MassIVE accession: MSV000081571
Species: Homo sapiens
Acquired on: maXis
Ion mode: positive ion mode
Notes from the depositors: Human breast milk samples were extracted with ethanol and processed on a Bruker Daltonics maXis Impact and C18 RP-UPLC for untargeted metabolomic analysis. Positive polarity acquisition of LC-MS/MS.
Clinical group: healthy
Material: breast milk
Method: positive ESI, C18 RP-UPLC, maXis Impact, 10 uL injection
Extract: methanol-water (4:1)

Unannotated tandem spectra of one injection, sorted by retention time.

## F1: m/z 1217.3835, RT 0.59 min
m/e | 325.119 | 343.120 | 362.096 | 363.102 | 365.109 | 533.155 | 533.656 | 534.155 | 704.212 | 876.294
I(rel) | 611 | 710 | 10000 | 1207 | 1470 | 9316 | 4136 | 1295 | 1113 | 675

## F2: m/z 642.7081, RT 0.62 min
m/e | 200.046 | 237.989 | 272.072 | 281.002 | 332.086 | 344.086 | 353.095 | 362.098 | 363.093 | 365.102
I(rel) | 615 | 406 | 750 | 465 | 854 | 823 | 1608 | 10000 | 663 | 591

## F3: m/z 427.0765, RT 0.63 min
m/e | 161.011 | 170.995 | 189.006 | 191.041 | 195.010 | 219.017 | 237.028 | 261.031 | 279.038 | 280.039
I(rel) | 894 | 1406 | 1174 | 2184 | 1274 | 3369 | 1714 | 8091 | 10000 | 846

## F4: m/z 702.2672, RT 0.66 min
m/e | 145.050 | 163.060 | 272.067 | 281.068 | 325.113 | 343.124 | 353.092 | 362.096 | 363.098 | 365.107
I(rel) | 994 | 3350 | 726 | 695 | 1270 | 432 | 1740 | 10000 | 1093 | 1754

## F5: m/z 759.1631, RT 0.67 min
m/e | 261.027 | 279.040 | 321.052 | 417.046 | 419.055 | 435.060 | 437.051 | 483.103 | 484.097 | 603.140
I(rel) | 1646 | 5483 | 3599 | 1971 | 1650 | 3706 | 1349 | 10000 | 1105 | 3120

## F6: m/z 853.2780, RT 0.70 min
m/e | 168.067 | 204.088 | 270.009 | 365.107 | 366.138 | 456.738 | 508.146 | 511.164 | 512.169 | 513.157
I(rel) | 788 | 2852 | 482 | 1307 | 1012 | 468 | 554 | 10000 | 2147 | 595

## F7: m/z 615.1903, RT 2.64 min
m/e | 228.972 | 301.077 | 314.964 | 337.105 | 338.104 | 365.112 | 432.859 | 527.965 | 536.792 | 565.239
I(rel) | 674 | 997 | 819 | 10000 | 1698 | 1090 | 720 | 740 | 687 | 681

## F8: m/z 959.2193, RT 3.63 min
m/e | 183.149 | 189.128 | 211.145 | 212.147 | 286.176 | 287.182 | 385.252 | 858.896
I(rel) | 1222 | 938 | 2141 | 413 | 10000 | 1428 | 729 | 704

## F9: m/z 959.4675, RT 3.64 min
m/e | 183.149 | 211.144 | 286.177 | 287.178 | 385.245 | 858.900 | 859.405
I(rel) | 2391 | 2101 | 10000 | 1841 | 445 | 634 | 405

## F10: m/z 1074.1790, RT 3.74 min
m/e | 183.155 | 211.144 | 244.092 | 286.175 | 287.176 | 365.106 | 385.251 | 940.431 | 978.800 | 979.117
I(rel) | 3120 | 2041 | 1334 | 10000 | 2910 | 1216 | 1197 | 1138 | 1334 | 1118

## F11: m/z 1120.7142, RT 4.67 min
m/e | 183.150 | 211.144 | 226.119 | 268.166 | 340.160 | 344.197 | 410.244 | 453.243 | 473.243 | 480.315
I(rel) | 5713 | 5596 | 9243 | 5171 | 5171 | 4729 | 10000 | 4795 | 4971 | 4265

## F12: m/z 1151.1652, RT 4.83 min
m/e | 211.145 | 226.118 | 245.129 | 268.166 | 340.162 | 367.235 | 410.239 | 473.235 | 584.308 | 942.491
I(rel) | 3484 | 10000 | 3887 | 3652 | 4116 | 3433 | 4358 | 3389 | 4822 | 3972

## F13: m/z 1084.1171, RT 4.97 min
m/e | 169.133 | 183.149 | 198.123 | 211.143 | 226.119 | 227.120 | 268.166 | 323.168 | 436.252 | 453.247
I(rel) | 1641 | 3716 | 1810 | 5137 | 10000 | 2230 | 1622 | 1836 | 2120 | 2025

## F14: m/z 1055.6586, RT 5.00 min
m/e | 183.149 | 198.125 | 211.145 | 226.119 | 323.171 | 340.163 | 354.177 | 436.253 | 453.245 | 624.370
I(rel) | 4849 | 2307 | 4800 | 10000 | 2717 | 2220 | 1909 | 2659 | 2827 | 2058

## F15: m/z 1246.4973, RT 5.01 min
m/e | 183.152 | 211.143 | 226.121 | 245.129 | 268.167 | 323.168 | 327.164 | 340.160 | 436.252 | 624.373
I(rel) | 3206 | 3782 | 10000 | 3076 | 3420 | 3350 | 2338 | 3049 | 4839 | 2390

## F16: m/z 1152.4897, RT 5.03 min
m/e | 183.147 | 198.123 | 211.145 | 226.119 | 245.132 | 268.167 | 323.171 | 340.168 | 511.287 | 862.467
I(rel) | 3057 | 2393 | 3062 | 10000 | 1801 | 2207 | 2578 | 1683 | 2238 | 1615

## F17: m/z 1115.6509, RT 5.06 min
m/e | 183.150 | 198.122 | 211.144 | 226.119 | 268.165 | 282.182 | 340.160 | 367.239 | 436.257 | 511.288
I(rel) | 5752 | 2590 | 6572 | 10000 | 3218 | 2188 | 2438 | 2302 | 2498 | 2937

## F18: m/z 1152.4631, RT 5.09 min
m/e | 183.152 | 198.124 | 211.145 | 226.119 | 323.170 | 339.198 | 340.164 | 436.254 | 453.247 | 598.293
I(rel) | 5610 | 2642 | 5215 | 10000 | 3359 | 2524 | 3574 | 2886 | 3735 | 3032

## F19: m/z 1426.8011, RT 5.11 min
m/e | 183.150 | 198.123 | 211.144 | 226.119 | 436.255 | 470.248 | 484.789 | 511.284 | 598.305 | 624.372
I(rel) | 3445 | 1783 | 2891 | 10000 | 5010 | 2089 | 1997 | 2358 | 2051 | 2325

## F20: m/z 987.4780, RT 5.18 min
m/e | 183.150 | 198.126 | 211.144 | 215.139 | 226.119 | 323.172 | 327.164 | 354.179 | 436.260 | 624.366
I(rel) | 5859 | 2405 | 6636 | 2114 | 10000 | 2983 | 2678 | 2969 | 2681 | 3066

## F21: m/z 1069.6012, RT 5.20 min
m/e | 183.149 | 211.145 | 226.118 | 323.170 | 327.165 | 436.256 | 598.297 | 624.369 | 640.382 | 697.371
I(rel) | 4707 | 4917 | 10000 | 2871 | 2263 | 4026 | 2969 | 2891 | 2349 | 2142

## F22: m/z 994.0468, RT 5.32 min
m/e | 169.136 | 183.148 | 197.129 | 211.143 | 226.119 | 228.134 | 257.128 | 323.173 | 578.312 | 624.372
I(rel) | 2394 | 3933 | 2642 | 3679 | 10000 | 2737 | 2235 | 4409 | 2593 | 3933

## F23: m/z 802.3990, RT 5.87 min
m/e | 120.079 | 184.069 | 220.035 | 221.036 | 222.043 | 286.072 | 337.274 | 338.277 | 466.144 | 556.302
I(rel) | 484 | 710 | 1758 | 554 | 601 | 654 | 10000 | 3447 | 538 | 594

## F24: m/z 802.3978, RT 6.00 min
m/e | 140.070 | 152.071 | 170.084 | 220.036 | 337.275 | 338.278 | 538.285 | 556.303 | 557.305 | 604.322
I(rel) | 1722 | 1954 | 1511 | 1270 | 10000 | 2769 | 1505 | 8906 | 3210 | 1351

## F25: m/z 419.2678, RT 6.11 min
m/e | 211.100 | 229.113 | 247.121 | 248.128 | 265.132 | 266.135 | 283.142 | 419.269
I(rel) | 1647 | 2198 | 5674 | 588 | 10000 | 771 | 1417 | 559

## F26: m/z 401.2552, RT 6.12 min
m/e | 101.953 | 163.026 | 211.100 | 213.135 | 229.114 | 247.121 | 265.131 | 266.139 | 283.143 | 283.343
I(rel) | 579 | 508 | 792 | 536 | 1440 | 5430 | 10000 | 953 | 551 | 500

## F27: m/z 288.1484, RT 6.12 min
m/e | 165.005 | 176.102 | 211.099 | 229.111 | 247.122 | 247.214 | 265.132 | 266.133 | 269.127 | 283.150
I(rel) | 1010 | 800 | 2925 | 1581 | 7173 | 806 | 10000 | 1941 | 1056 | 977

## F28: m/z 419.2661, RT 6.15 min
m/e | 147.047 | 169.967 | 211.100 | 215.019 | 222.896 | 229.110 | 247.126 | 265.132 | 280.008 | 283.142
I(rel) | 894 | 859 | 853 | 764 | 832 | 1105 | 4692 | 10000 | 757 | 1098

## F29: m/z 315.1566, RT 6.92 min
m/e | 105.035 | 134.935 | 149.059 | 239.134 | 247.170 | 257.144 | 275.155 | 291.129 | 293.164 | 312.166
I(rel) | 2045 | 662 | 3713 | 1765 | 959 | 2335 | 10000 | 1051 | 2571 | 634

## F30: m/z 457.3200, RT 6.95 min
m/e | 239.134 | 257.144 | 275.153 | 276.157 | 293.164 | 311.174
I(rel) | 1263 | 2460 | 10000 | 1020 | 4458 | 684
